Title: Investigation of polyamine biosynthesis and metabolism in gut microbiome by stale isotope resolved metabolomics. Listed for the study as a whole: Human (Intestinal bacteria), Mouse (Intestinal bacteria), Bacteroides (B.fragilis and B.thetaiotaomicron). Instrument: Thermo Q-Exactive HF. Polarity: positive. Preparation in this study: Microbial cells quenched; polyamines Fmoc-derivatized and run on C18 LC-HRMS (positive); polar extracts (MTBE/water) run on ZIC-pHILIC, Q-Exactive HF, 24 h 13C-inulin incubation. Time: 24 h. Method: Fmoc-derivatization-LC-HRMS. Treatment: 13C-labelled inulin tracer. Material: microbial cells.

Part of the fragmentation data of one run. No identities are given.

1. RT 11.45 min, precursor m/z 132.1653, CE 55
88.1125:61 89.1157:100 90.1192:5 132.1658:11

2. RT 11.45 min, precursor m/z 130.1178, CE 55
86.0968:5 88.1125:100

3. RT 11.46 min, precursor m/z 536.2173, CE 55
178.0774:45 179.0852:100 180.0885:9

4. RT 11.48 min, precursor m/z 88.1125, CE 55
61.0292:87 72.0450:9 88.1125:100

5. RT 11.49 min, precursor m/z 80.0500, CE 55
53.0394:5 63.9985:1 80.0500:100

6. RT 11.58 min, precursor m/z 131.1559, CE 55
88.1125:100 89.1157:12

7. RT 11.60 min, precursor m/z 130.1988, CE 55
88.1125:100

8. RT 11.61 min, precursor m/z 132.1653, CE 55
88.1125:62 89.1157:100 90.1189:5 132.1658:11

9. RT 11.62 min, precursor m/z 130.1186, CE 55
88.1125:100

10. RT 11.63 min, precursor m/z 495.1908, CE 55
178.0774:41 179.0852:100 180.0886:7

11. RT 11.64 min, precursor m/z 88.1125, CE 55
61.0292:85 72.0450:11 88.1125:100

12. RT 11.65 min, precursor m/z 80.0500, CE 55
53.0394:4 63.9985:1 80.0500:100
